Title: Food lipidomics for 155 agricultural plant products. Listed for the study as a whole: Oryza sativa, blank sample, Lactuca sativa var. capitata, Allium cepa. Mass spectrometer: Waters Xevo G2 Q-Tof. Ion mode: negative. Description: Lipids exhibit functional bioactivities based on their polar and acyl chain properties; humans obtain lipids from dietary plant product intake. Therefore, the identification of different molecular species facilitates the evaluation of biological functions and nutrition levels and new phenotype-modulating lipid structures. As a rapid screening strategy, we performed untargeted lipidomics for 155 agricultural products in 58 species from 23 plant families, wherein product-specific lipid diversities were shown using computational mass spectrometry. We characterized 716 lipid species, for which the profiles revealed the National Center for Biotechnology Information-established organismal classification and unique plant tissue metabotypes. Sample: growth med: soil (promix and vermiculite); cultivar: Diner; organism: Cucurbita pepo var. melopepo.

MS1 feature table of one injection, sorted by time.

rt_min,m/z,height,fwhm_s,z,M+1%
1.25,305.937,2.6e2,2,-,-
1.25,295.049,2.5e2,2,-,-
1.26,164.832,2.5e2,2,-,-
1.26,137.011,2.4e2,5,-,-
1.26,182.923,2.1e2,3,-,-
1.26,693.446,2.0e2,2,-,-
1.26,134.866,3.7e2,2,-,-
1.26,261.889,2.4e2,2,-,-
1.27,311.168,7.2e2,4,-,-
1.27,132.873,2.8e2,2,-,-
1.27,320.715,4.2e2,1,-,-
1.28,322.712,6.5e2,2,-,-
1.28,303.945,2.1e2,2,-,-
1.29,195.812,4.1e2,2,-,-
1.29,143.866,2.6e2,3,-,-
1.29,318.724,2.5e2,1,-,-
1.29,142.887,2.4e2,2,-,-
1.29,123.055,2.3e2,2,-,-
1.30,255.828,4.1e2,2,-,-
1.30,562.319,8.2e2,4,-,-
1.30,130.041,2.1e2,2,-,-
1.30,257.821,3.7e2,6,-,-
1.31,125.873,2.6e2,2,-,-
1.31,109.043,6.4e2,2,-,-
1.31,189.863,2.5e2,4,-,-
1.31,142.881,2.2e2,2,-,-
1.32,261.890,4.6e2,2,-,-
1.32,322.713,3.8e2,2,-,-
1.32,132.869,3.4e2,3,-,-
1.32,563.313,3.2e2,2,-,-
1.32,144.882,2.5e2,5,-,-
1.33,180.922,2.6e2,2,-,-
1.33,297.871,2.4e2,1,-,-
1.34,195.808,2.9e2,2,-,-
1.34,298.998,2.2e2,2,-,-
1.34,197.812,7.9e2,1,-,-
1.34,160.842,6.3e2,7,-,-
1.35,107.020,4.4e2,1,-,-
1.35,320.721,4.2e2,3,-,-
1.35,295.044,3.2e2,2,-,-
1.35,259.813,2.7e2,2,-,-
1.35,100.933,2.1e2,3,-,-
1.35,142.880,3.5e2,1,-,-
1.36,109.040,7.9e2,3,-,-
1.36,164.833,3.9e2,2,-,-
1.36,132.866,3.0e2,4,-,-
1.37,106.041,3.0e2,3,-,-
1.37,562.316,6.0e2,5,-,-
1.37,134.864,3.6e2,2,-,-
1.38,210.953,4.7e2,2,-,-
1.38,195.812,6.6e2,5,-,-
1.38,197.810,5.6e2,4,-,-
1.38,252.996,2.4e2,2,-,-
1.39,320.714,4.9e2,3,-,-
1.39,693.444,2.8e2,4,-,-
1.39,143.863,2.5e2,2,-,-
1.39,178.977,2.1e2,2,-,-
1.40,142.884,4.8e2,2,-,-
1.40,210.947,3.6e2,4,-,-
1.40,189.858,2.1e2,3,-,-
1.40,322.710,7.0e2,3,-,-
1.40,257.817,3.4e2,2,-,-
1.40,346.295,2.2e2,3,-,-
1.42,141.868,3.7e2,1,-,-
1.42,322.717,6.0e2,5,-,-
1.43,295.229,3.7e2,3,-,-
1.43,563.320,2.5e2,2,-,-
1.43,261.888,6.0e2,3,-,-
1.43,670.459,4.3e2,2,-,-
1.44,263.889,2.7e2,7,-,-
1.44,164.839,2.4e2,2,-,-
1.44,320.721,3.6e2,2,-,-
1.45,187.862,5.8e2,2,-,-
1.45,255.826,5.8e2,2,-,-
1.45,109.043,7.7e2,3,-,-
1.45,162.836,4.2e2,1,-,-
1.45,132.868,3.8e2,3,-,-
1.46,162.840,4.2e2,5,-,-
1.46,562.306,3.7e2,2,-,-
1.46,474.264,3.7e2,2,-,-
1.46,253.001,2.7e2,1,-,-
1.46,158.978,2.1e2,1,-,-
1.46,178.981,5.2e2,2,-,-
1.46,184.952,2.8e2,2,-,-
1.47,638.169,3.3e2,1,-,-
1.47,259.817,3.6e2,2,-,-
1.48,197.808,6.8e2,9,-,-
1.48,551.281,5.5e2,4,-,-
1.48,550.301,3.1e2,2,-,-
1.48,257.831,2.4e2,2,-,-
1.48,137.010,2.2e2,4,-,-
1.48,481.264,3.2e2,2,-,-
1.48,693.449,3.2e2,2,-,-
1.49,210.954,4.5e2,6,-,-
1.49,277.219,3.9e2,2,-,-
1.49,141.868,2.3e2,2,-,-
1.49,576.306,6.9e2,3,-,-
1.49,669.457,3.7e2,2,-,-
1.49,691.450,2.6e2,2,-,-
1.49,263.888,2.8e2,2,-,-
